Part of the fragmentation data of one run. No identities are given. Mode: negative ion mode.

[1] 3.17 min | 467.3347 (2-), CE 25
[97.4797, 24.3]
[126.5003, 14.6]
[127.4257, 14.7]
[243.7117, 13.6]
[269.4984, 14.0]
[399.4131, 13.4]
[467.3351, 100.0]
[580.5009, 62.6]

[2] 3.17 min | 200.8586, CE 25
[75.0069, 7.4]
[99.9238, 16.6]
[99.9771, 3.8]
[100.1212, 4.3]
[139.1118, 17.6]
[143.1078, 6.0]
[157.0861, 7.2]
[183.0655, 4.6]
[200.8590, 100.0]

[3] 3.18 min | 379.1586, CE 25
[79.9834, 4.7]
[95.1047, 5.1]
[116.9271, 11.4]
[174.9553, 100.0]
[242.9438, 14.8]
[311.8215, 4.7]
[356.2751, 5.8]
[379.1584, 32.3]

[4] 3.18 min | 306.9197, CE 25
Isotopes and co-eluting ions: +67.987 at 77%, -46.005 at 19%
[90.1020, 13.9]
[101.1206, 11.2]
[102.9554, 100.0]
[126.0429, 11.2]
[165.9688, 11.4]
[198.9834, 11.4]
[245.2253, 13.5]

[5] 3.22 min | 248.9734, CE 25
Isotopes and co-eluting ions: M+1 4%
[112.9844, 0.9]
[248.9731, 100.0]

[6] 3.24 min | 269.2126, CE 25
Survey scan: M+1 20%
[84.9614, 8.5]
[269.2118, 100.0]

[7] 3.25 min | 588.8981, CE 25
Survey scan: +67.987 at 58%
[112.9841, 100.0]
[191.7336, 39.7]
[228.8143, 45.6]
[248.9602, 75.5]

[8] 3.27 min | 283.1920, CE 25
[117.8421, 24.3]
[151.1579, 28.3]
[193.9225, 27.1]
[266.7545, 31.3]
[283.1916, 100.0]

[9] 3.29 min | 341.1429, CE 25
[75.0069, 26.7]
[100.9317, 22.9]
[115.9191, 51.7]
[116.9274, 31.1]
[133.9075, 16.5]
[158.9747, 37.1]
[222.8398, 78.2]
[271.8864, 15.8]
[297.2446, 80.4]
[341.1411, 100.0]

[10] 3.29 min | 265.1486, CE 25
[125.9802, 12.9]
[219.8453, 21.2]
[238.1068, 12.8]
[265.1483, 100.0]

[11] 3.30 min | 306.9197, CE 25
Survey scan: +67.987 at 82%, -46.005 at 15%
[102.9555, 100.0]
[107.9674, 16.1]
[187.3386, 14.4]
[189.3242, 13.1]
[239.6020, 15.4]

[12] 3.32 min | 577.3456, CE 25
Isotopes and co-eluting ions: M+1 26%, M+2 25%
[77.9875, 53.9]
[160.9002, 60.7]
[178.8048, 54.8]
[277.1232, 100.0]
[295.8554, 52.8]
[308.6717, 51.8]
[477.7359, 66.9]

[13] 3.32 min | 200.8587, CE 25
[75.0068, 10.2]
[99.9240, 16.6]
[139.0758, 4.4]
[139.1118, 28.1]
[157.0859, 7.6]
[183.1027, 8.4]
[200.8587, 100.0]

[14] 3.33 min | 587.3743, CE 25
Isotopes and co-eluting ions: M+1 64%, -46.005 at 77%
[77.6049, 44.6]
[92.3307, 46.2]
[97.4795, 100.0]
[126.4019, 49.7]
[260.1597, 69.6]

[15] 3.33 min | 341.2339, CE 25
[100.9321, 23.5]
[115.9193, 56.7]
[116.9273, 30.8]
[122.0037, 21.1]
[154.9568, 18.0]
[158.9750, 35.9]
[222.8399, 49.9]
[265.1201, 23.9]
[297.2442, 100.0]

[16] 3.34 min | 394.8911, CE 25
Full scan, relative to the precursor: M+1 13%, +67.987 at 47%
[78.9372, 32.5]
[120.1463, 29.5]
[145.0578, 30.3]
[146.9374, 77.3]
[175.2002, 35.9]
[190.9284, 100.0]
[191.2245, 36.7]
[346.1738, 29.7]

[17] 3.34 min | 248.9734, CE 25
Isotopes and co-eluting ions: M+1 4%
[112.9843, 1.0]
[248.9731, 100.0]

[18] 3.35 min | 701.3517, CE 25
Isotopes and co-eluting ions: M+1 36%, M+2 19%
[100.9323, 23.4]
[115.9195, 65.7]
[158.9748, 100.0]
[241.0538, 16.2]
[242.9207, 17.3]
[448.0914, 19.2]

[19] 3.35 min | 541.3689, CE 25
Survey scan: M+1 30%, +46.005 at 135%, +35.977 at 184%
[128.0705, 20.9]
[130.0527, 18.2]
[234.9864, 19.1]
[259.1116, 21.5]
[277.1223, 100.0]
[281.2477, 54.1]
[386.0558, 19.3]
[386.2871, 19.8]
[431.4932, 22.6]
[499.7477, 20.2]

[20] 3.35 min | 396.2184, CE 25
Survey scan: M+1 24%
[116.9265, 8.3]
[146.9223, 15.9]
[191.9458, 11.9]
[280.8084, 8.4]
[396.2177, 100.0]

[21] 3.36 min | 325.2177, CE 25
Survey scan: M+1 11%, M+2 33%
[97.4781, 39.8]
[125.2447, 21.0]
[166.9435, 22.1]
[174.5732, 17.9]
[279.8574, 22.0]
[291.4957, 18.1]
[325.2173, 100.0]

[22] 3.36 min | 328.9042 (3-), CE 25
[90.9317, 32.0]
[97.4793, 35.9]
[105.1953, 29.0]
[146.9224, 100.0]
[150.0273, 28.2]
[192.9288, 88.5]
[233.1896, 31.0]
[243.3508, 29.9]
[271.7161, 27.4]
[914.6887, 27.4]

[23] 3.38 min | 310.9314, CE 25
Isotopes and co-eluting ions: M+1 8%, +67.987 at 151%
[146.9607, 7.5]
[174.9552, 100.0]
[241.0177, 6.7]

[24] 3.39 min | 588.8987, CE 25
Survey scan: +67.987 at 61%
[97.4775, 100.0]
[112.9841, 71.8]
[219.0604, 39.3]
[276.5333, 45.8]

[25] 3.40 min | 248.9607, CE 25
[112.9843, 100.0]

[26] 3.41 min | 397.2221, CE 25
[117.1129, 9.2]
[128.8668, 7.8]
[146.9225, 24.8]
[192.9287, 29.7]
[226.9591, 6.9]
[397.2225, 100.0]

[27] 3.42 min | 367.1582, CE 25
[116.9271, 47.0]
[279.1910, 21.8]
[338.3676, 20.5]
[367.1581, 100.0]

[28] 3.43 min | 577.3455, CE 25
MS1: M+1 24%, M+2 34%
[193.9592, 38.3]
[204.8771, 38.6]
[277.1227, 100.0]
[304.9145, 51.7]
[416.3697, 45.2]
[425.2218, 45.5]

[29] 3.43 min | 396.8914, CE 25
[90.9316, 52.1]
[102.9323, 27.1]
[116.9338, 23.9]
[146.9227, 84.5]
[174.9831, 23.5]
[185.8143, 24.0]
[192.9286, 100.0]
[295.9884, 25.1]
[342.8580, 27.6]
[394.2986, 33.4]

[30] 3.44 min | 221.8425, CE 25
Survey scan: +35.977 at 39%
[81.9544, 7.1]
[154.0623, 7.3]
[161.8922, 6.8]
[221.8418, 100.0]

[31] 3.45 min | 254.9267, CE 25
[80.8759, 25.2]
[148.0318, 28.4]
[186.9382, 100.0]

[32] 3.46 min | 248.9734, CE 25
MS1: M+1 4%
[112.9844, 0.7]
[248.9732, 100.0]

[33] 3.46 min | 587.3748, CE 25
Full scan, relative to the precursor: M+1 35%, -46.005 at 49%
[77.9114, 49.1]
[97.4750, 63.7]
[97.4803, 100.0]
[99.6122, 49.0]
[101.5078, 50.7]
[170.6546, 48.6]
[190.7366, 50.7]
[225.9536, 56.0]
[276.9689, 45.7]
[325.5944, 48.2]

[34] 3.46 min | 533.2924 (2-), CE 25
[89.3376, 10.1]
[97.4764, 11.1]
[126.9110, 10.1]
[127.6989, 9.7]
[198.0368, 9.3]
[288.9262, 9.5]
[465.3036, 100.0]
[533.2954, 13.2]
[751.5062, 12.2]
[931.9822, 10.9]

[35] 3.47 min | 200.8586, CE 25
[92.1083, 4.4]
[97.0281, 6.9]
[99.9239, 15.0]
[139.1118, 18.4]
[157.0857, 5.8]
[183.1027, 11.7]
[200.8593, 100.0]

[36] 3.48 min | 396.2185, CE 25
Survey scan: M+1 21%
[140.9769, 1.7]
[146.9224, 1.8]
[191.9459, 2.7]
[196.9101, 1.6]
[205.0637, 1.8]
[214.1201, 1.7]
[289.2348, 1.6]
[310.0803, 1.5]
[362.7174, 1.8]
[396.2180, 100.0]

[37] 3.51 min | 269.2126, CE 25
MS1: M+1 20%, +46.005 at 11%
[130.9923, 9.1]
[201.1994, 10.6]
[217.0943, 8.6]
[234.9321, 8.9]
[269.2126, 100.0]

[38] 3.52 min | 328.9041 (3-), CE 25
[83.4611, 25.1]
[90.9317, 47.0]
[97.4795, 38.0]
[146.9223, 92.3]
[192.9288, 72.8]
[580.4496, 100.0]
[668.3586, 35.9]

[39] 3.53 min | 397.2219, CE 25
[129.0030, 9.5]
[146.9225, 26.8]
[163.7937, 8.0]
[192.9295, 18.7]
[397.2218, 100.0]

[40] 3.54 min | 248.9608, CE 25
[112.9843, 100.0]

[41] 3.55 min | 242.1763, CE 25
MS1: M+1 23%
[113.9253, 16.0]
[124.0116, 17.2]
[146.9607, 22.5]
[174.9552, 100.0]
[182.1593, 14.4]
[242.1753, 86.8]

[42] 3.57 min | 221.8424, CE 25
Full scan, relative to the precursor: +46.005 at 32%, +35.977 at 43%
[80.8898, 5.7]
[89.8710, 5.4]
[96.0287, 6.3]
[117.0791, 6.1]
[154.0609, 6.9]
[162.8381, 8.5]
[221.8425, 100.0]

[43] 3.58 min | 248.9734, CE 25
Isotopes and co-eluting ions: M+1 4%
[112.9844, 0.9]
[248.9732, 100.0]

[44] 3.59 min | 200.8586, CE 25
[75.0068, 8.5]
[99.9239, 25.4]
[139.1116, 35.3]
[143.1077, 8.3]
[156.8941, 8.9]
[157.0864, 8.4]
[158.8933, 10.0]
[183.0663, 9.5]
[183.1029, 18.0]
[200.8587, 100.0]

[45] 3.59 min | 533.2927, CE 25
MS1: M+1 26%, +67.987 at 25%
[92.0386, 21.7]
[98.0687, 21.4]
[164.9173, 21.9]
[192.9285, 30.6]
[353.1979, 23.9]
[465.3028, 100.0]

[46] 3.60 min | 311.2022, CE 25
[144.8127, 6.4]
[146.9600, 13.5]
[174.9553, 100.0]
[192.8057, 6.0]
[261.8690, 5.8]

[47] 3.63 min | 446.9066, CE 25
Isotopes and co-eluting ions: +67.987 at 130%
[97.4772, 30.0]
[126.6923, 10.6]
[141.7730, 10.6]
[174.9553, 100.0]
[239.9718, 11.4]
[242.9434, 46.3]

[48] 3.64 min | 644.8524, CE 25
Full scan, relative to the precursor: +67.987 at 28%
[191.9102, 37.8]
[218.0674, 34.8]
[304.9149, 97.7]
[415.0199, 41.3]
[580.4856, 100.0]

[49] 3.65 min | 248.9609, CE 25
[112.9844, 100.0]

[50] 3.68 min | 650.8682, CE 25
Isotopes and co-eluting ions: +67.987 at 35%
[88.0286, 26.8]
[174.9559, 100.0]
[242.9443, 98.4]
[360.3269, 34.8]
[388.3807, 37.6]

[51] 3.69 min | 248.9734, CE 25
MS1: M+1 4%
[112.9843, 1.0]
[248.9731, 100.0]

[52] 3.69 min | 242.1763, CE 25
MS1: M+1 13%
[91.8616, 10.8]
[113.9250, 14.5]
[146.9602, 21.6]
[165.9864, 14.2]
[174.9555, 100.0]
[242.1760, 76.2]

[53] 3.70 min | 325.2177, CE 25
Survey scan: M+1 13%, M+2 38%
[89.5704, 13.7]
[90.9431, 12.2]
[97.4787, 23.4]
[139.3218, 13.7]
[166.8966, 14.9]
[325.2166, 100.0]

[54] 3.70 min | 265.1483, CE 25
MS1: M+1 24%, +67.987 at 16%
[93.0486, 11.2]
[219.8461, 14.3]
[265.1482, 100.0]

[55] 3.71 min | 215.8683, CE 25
[125.8721, 100.0]
[157.8622, 40.6]
[211.8120, 5.3]

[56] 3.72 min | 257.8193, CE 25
[181.8119, 28.8]
[219.8443, 60.9]
[221.8424, 100.0]

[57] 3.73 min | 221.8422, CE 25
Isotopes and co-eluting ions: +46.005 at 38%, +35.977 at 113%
[94.5061, 8.6]
[97.4792, 10.6]
[100.4067, 7.5]
[221.8421, 100.0]

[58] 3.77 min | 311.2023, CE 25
[146.9605, 13.0]
[155.8744, 7.0]
[174.9551, 100.0]
[311.1979, 47.6]

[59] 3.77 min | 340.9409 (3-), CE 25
[75.0067, 47.4]
[97.4798, 47.8]
[108.2915, 32.3]
[115.9191, 43.7]
[158.9747, 94.3]
[222.8398, 100.0]
[297.2434, 82.0]
[580.3737, 53.3]
[580.4643, 81.2]
[1002.1791, 35.6]

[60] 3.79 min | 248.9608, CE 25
[112.9843, 100.0]

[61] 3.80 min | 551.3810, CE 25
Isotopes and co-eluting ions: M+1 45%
[164.1642, 81.6]
[285.7622, 86.3]
[311.9123, 100.0]
[325.7936, 83.8]

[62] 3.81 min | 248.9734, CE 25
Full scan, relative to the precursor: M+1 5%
[112.9844, 1.1]
[248.9732, 100.0]

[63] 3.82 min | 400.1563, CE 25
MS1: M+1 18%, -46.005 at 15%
[95.1248, 19.8]
[99.9240, 75.8]
[100.9318, 31.2]
[115.9192, 68.5]
[311.0253, 20.4]
[311.2218, 19.5]
[355.1582, 100.0]
[374.3567, 22.1]

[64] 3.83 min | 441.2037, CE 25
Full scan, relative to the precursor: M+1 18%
[174.9553, 41.6]
[174.9692, 16.0]
[187.1279, 14.8]
[284.3484, 15.2]
[304.9139, 58.3]
[441.2033, 100.0]

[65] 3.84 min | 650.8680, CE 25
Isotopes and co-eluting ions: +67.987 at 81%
[97.9798, 18.6]
[174.9550, 95.8]
[242.9438, 100.0]
[310.9308, 26.0]
[317.3059, 21.9]
[328.0894, 18.8]

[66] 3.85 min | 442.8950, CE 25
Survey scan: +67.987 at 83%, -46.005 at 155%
[77.7991, 39.5]
[90.5096, 35.3]
[97.4757, 95.8]
[102.9551, 100.0]
[112.9834, 39.6]
[185.3924, 41.4]
[191.9857, 38.9]

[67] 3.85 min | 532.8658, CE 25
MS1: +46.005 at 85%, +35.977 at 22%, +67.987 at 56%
[157.8882, 81.2]
[179.8931, 72.4]
[188.9518, 87.7]
[280.2834, 83.1]
[328.9059, 100.0]
[341.2562, 86.7]
[490.1725, 82.0]

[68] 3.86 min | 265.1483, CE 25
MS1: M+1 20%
[98.0660, 8.0]
[104.0812, 7.7]
[219.8443, 16.0]
[265.1477, 100.0]

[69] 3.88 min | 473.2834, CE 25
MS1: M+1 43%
[82.9766, 4.3]
[135.0934, 5.0]
[143.1725, 4.3]
[473.2819, 100.0]

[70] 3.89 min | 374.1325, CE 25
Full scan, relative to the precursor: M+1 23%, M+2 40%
[99.9240, 9.6]
[102.9555, 2.7]
[115.9198, 4.4]
[116.9271, 2.8]
[118.8983, 15.2]
[135.9012, 10.9]
[181.0772, 2.7]
[338.1554, 37.7]
[360.8033, 2.4]
[374.1322, 100.0]

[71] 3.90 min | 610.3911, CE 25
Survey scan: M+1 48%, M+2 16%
[95.0905, 4.2]
[116.9275, 10.4]
[141.9695, 4.4]
[207.0584, 4.5]
[266.9255, 4.9]
[355.1582, 100.0]

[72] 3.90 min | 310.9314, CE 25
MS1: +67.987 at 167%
[146.9606, 5.1]
[149.0963, 5.4]
[174.9553, 100.0]

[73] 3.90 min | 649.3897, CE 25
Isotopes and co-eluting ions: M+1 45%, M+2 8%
[114.0366, 28.6]
[137.0711, 10.6]
[143.0719, 10.5]
[155.0813, 17.0]
[174.0550, 15.9]
[229.1344, 39.7]
[254.8363, 10.5]
[255.1142, 100.0]
[571.4111, 30.5]

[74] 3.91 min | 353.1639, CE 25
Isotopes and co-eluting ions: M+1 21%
[97.9294, 12.5]
[114.9327, 41.7]
[146.9381, 6.6]
[258.0612, 5.7]
[353.1633, 100.0]

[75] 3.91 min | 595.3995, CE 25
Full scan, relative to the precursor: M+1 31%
[99.9240, 15.3]
[260.0605, 10.8]
[338.1555, 37.2]
[339.1578, 65.8]
[401.1918, 10.8]
[484.0425, 10.9]
[508.7037, 11.6]
[591.0001, 10.7]
[591.6751, 10.9]
[595.3968, 100.0]

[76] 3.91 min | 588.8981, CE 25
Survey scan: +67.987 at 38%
[112.9841, 100.0]
[154.0059, 29.2]
[248.9594, 79.7]
[395.2907, 24.2]
[420.6654, 31.2]
[580.1573, 51.6]
[580.2510, 60.8]

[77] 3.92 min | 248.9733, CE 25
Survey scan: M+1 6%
[112.9844, 2.0]
[248.9732, 100.0]

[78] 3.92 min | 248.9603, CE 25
[112.9844, 100.0]

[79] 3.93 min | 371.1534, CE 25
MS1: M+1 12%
[93.1048, 5.9]
[96.0109, 6.1]
[115.9193, 13.3]
[166.9238, 17.3]
[339.1623, 19.2]
[347.3071, 6.9]
[371.1535, 100.0]

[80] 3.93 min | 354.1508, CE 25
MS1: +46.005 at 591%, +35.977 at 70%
[81.9580, 13.9]
[97.9299, 82.3]
[99.9239, 29.9]
[126.8928, 12.0]
[185.0262, 12.7]
[210.2231, 12.5]
[293.0244, 13.0]
[317.6890, 12.1]
[336.1424, 16.7]
[354.1478, 100.0]

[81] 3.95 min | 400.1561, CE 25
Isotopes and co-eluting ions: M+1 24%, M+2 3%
[99.9245, 77.5]
[100.0299, 7.9]
[100.9320, 31.1]
[115.9194, 70.3]
[116.9272, 18.2]
[144.9227, 22.8]
[200.9523, 7.4]
[339.0062, 7.6]
[355.1581, 100.0]

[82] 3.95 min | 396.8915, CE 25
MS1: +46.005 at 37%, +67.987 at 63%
[90.9318, 26.9]
[102.9319, 24.1]
[139.0451, 12.1]
[146.9226, 96.9]
[192.9284, 100.0]
[296.1455, 11.6]
[319.7652, 12.6]

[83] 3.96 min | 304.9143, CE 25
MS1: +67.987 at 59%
[97.4802, 11.9]
[146.9603, 23.2]
[174.9553, 100.0]
[295.9974, 7.1]

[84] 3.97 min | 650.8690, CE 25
[170.1883, 13.5]
[174.9553, 100.0]
[182.0365, 13.9]
[242.9426, 94.8]
[256.1160, 19.3]
[310.9326, 32.2]
[378.9149, 16.1]
[471.1781, 14.1]

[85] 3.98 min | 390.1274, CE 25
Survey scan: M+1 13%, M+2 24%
[246.1192, 61.3]
[255.0145, 64.1]
[269.2392, 62.6]
[308.2291, 61.9]
[355.1597, 100.0]
[376.9941, 72.5]

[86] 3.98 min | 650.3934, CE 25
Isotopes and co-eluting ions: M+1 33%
[137.1143, 38.1]
[174.9554, 45.2]
[179.9168, 35.6]
[242.9436, 100.0]
[255.1134, 47.1]
[256.1180, 67.2]
[323.0125, 35.3]
[329.2385, 41.2]
[392.1245, 40.0]
[572.4120, 84.6]

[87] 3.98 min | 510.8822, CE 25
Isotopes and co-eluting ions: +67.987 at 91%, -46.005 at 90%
[87.0250, 28.5]
[102.9549, 100.0]
[112.9841, 37.5]
[242.0648, 30.7]
[270.0521, 38.4]
[274.0831, 34.0]
[368.9466, 39.0]

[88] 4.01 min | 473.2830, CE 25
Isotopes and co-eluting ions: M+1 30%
[110.0394, 8.2]
[183.8598, 7.2]
[425.6852, 8.8]
[433.4575, 8.7]
[473.2819, 100.0]

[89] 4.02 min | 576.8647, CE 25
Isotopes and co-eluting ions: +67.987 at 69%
[174.9557, 48.8]
[244.1740, 39.9]
[256.2115, 37.7]
[276.2367, 38.2]
[304.9129, 100.0]
[452.0576, 42.2]

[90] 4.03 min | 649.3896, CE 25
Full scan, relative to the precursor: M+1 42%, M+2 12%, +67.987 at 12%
[114.0368, 35.7]
[154.1738, 17.9]
[155.0818, 19.3]
[229.1343, 38.6]
[237.2367, 18.1]
[255.1139, 100.0]
[469.2244, 20.7]
[541.9944, 19.4]
[557.5868, 21.8]
[571.4103, 40.9]

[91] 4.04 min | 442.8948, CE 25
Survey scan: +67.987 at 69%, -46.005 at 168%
[97.4799, 34.9]
[102.9553, 100.0]
[103.5484, 25.5]
[131.6944, 24.1]
[140.7843, 30.6]
[170.9430, 29.2]

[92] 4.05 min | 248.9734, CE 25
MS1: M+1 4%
[112.9843, 1.7]
[248.9731, 100.0]

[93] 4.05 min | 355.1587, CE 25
[78.0992, 4.2]
[79.9180, 3.2]
[92.9024, 3.9]
[99.9243, 8.7]
[115.9196, 5.7]
[116.9271, 29.2]
[154.9126, 3.8]
[339.3312, 3.6]
[355.1587, 100.0]

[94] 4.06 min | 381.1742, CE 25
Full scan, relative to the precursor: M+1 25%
[99.9245, 12.3]
[100.9319, 3.3]
[115.9194, 6.9]
[116.9273, 33.1]
[117.9350, 1.6]
[244.8970, 1.5]
[337.1833, 4.1]
[369.1747, 4.1]
[381.1740, 100.0]

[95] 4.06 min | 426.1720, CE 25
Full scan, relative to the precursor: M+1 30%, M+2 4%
[98.0207, 17.1]
[99.9241, 81.2]
[100.9323, 42.1]
[115.9193, 84.4]
[143.9334, 23.3]
[144.9226, 38.6]
[239.1299, 20.2]
[381.1742, 100.0]

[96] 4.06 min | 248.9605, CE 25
[112.9843, 100.0]

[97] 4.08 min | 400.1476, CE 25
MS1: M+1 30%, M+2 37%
[77.1124, 6.2]
[99.9241, 13.4]
[118.8984, 23.5]
[151.0886, 5.9]
[364.1726, 32.4]
[400.1481, 100.0]

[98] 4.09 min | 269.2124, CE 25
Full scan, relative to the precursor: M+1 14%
[175.1594, 10.2]
[269.2125, 100.0]

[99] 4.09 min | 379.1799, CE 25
[114.9328, 8.5]
[174.9554, 100.0]
[242.9437, 11.5]
[379.1792, 24.9]

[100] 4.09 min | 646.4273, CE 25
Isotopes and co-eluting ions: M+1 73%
[99.9237, 19.1]
[216.7973, 18.0]
[364.1727, 87.8]
[365.9286, 17.3]
[479.1504, 18.1]
[605.4711, 18.2]
[616.9895, 19.4]
[646.4287, 100.0]

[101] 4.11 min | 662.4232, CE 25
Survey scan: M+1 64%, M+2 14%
[81.0930, 11.8]
[91.8744, 14.2]
[116.9269, 21.2]
[381.1731, 100.0]
[499.8433, 12.9]

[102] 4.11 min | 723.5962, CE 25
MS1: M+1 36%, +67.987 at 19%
[89.9538, 6.4]
[97.0178, 6.8]
[165.2147, 6.1]
[283.2639, 100.0]
[347.6895, 6.6]
[377.9497, 6.4]
[554.9331, 7.7]
[723.5971, 22.2]

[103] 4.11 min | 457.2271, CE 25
[82.9464, 11.3]
[99.9241, 35.2]
[100.9320, 33.3]
[108.8497, 13.4]
[115.9193, 100.0]
[116.9271, 18.7]
[172.9548, 12.6]
[174.9556, 14.1]
[286.9709, 15.5]
[425.1430, 23.5]

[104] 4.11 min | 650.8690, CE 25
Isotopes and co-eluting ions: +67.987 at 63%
[174.9555, 89.7]
[192.1373, 18.3]
[242.9428, 100.0]
[263.1127, 17.7]
[310.9308, 17.5]
[348.8201, 19.1]
[378.9204, 24.2]
[414.6856, 14.8]
[580.2939, 18.2]
[638.5058, 23.2]

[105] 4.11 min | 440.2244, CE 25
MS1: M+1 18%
[99.9240, 21.1]
[112.9175, 14.6]
[115.9827, 13.3]
[155.9512, 45.3]
[174.9561, 14.0]
[235.9256, 32.4]
[243.7663, 13.5]
[440.2231, 100.0]

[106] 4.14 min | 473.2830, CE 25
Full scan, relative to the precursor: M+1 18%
[86.2451, 4.8]
[97.4776, 9.9]
[110.3833, 5.2]
[116.9263, 7.2]
[313.3125, 6.5]
[473.2810, 100.0]

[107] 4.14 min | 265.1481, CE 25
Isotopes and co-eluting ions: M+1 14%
[96.9582, 9.7]
[124.9060, 6.9]
[149.9118, 6.6]
[210.8203, 7.4]
[265.1476, 100.0]

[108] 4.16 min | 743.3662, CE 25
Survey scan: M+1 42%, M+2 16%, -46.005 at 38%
[159.0837, 100.0]
[288.9497, 14.6]
[359.0383, 15.4]
[385.7187, 16.5]
[566.0805, 18.9]
[715.0128, 14.8]

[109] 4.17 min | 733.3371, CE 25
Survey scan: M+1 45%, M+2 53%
[81.2108, 29.5]
[92.6284, 31.7]
[97.4781, 100.0]
[124.9808, 37.4]
[320.5420, 36.8]
[585.4039, 34.5]
[691.0458, 40.8]

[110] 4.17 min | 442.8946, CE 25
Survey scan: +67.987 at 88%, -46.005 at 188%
[102.9552, 100.0]
[112.9844, 27.1]
[155.1314, 24.1]
[172.8544, 25.6]
[238.9324, 44.8]
[341.3423, 30.4]

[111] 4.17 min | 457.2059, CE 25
[99.9240, 32.9]
[100.9317, 25.7]
[115.9194, 100.0]
[116.9270, 20.8]
[174.9557, 18.4]
[224.1584, 9.1]
[283.2646, 10.1]
[296.3273, 10.8]
[453.1703, 11.7]
[457.2088, 31.3]

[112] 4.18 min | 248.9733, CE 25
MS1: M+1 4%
[112.9843, 1.4]
[248.9731, 100.0]

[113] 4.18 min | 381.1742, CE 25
[75.9672, 1.4]
[99.9244, 10.0]
[100.9318, 3.7]
[115.9191, 6.4]
[116.9273, 31.6]
[244.8978, 2.5]
[337.1848, 2.9]
[369.1743, 3.3]
[381.1740, 100.0]

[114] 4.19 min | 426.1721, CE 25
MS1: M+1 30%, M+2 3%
[88.9665, 21.1]
[99.9240, 100.0]
[100.9320, 25.4]
[115.9194, 75.2]
[381.1740, 85.8]

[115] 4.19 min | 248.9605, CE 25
[112.9844, 100.0]

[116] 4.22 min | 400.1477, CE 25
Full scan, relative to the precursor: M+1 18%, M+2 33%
[118.8985, 45.1]
[128.1083, 21.4]
[277.8636, 26.5]
[400.1479, 100.0]

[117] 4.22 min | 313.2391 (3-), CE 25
[75.0067, 100.0]
[78.8829, 28.5]
[97.4790, 55.4]
[114.9349, 57.1]
[122.3921, 29.3]
[143.0970, 33.1]
[197.9002, 27.4]
[244.8972, 61.4]
[313.2397, 94.2]
[381.6146, 34.8]

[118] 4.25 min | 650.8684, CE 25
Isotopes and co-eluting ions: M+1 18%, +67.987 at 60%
[103.9978, 23.4]
[113.8676, 23.4]
[174.9555, 83.4]
[219.2637, 24.6]
[234.0844, 25.3]
[242.9437, 100.0]
[279.2262, 25.5]
[310.9322, 35.7]
[442.7602, 25.3]
[490.1725, 23.7]

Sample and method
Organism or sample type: Homo sapiens
Instrument: Thermo Q Exactive Orbitrap
Run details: extract: methanol-chloroform lipid extraction; material: renal cancer cells; method: negative ion mode; genotype: STBD1 knockdown (shSTBD1); medium: DMEM with 10% fetal bovine serum; strain: RCC4
Study: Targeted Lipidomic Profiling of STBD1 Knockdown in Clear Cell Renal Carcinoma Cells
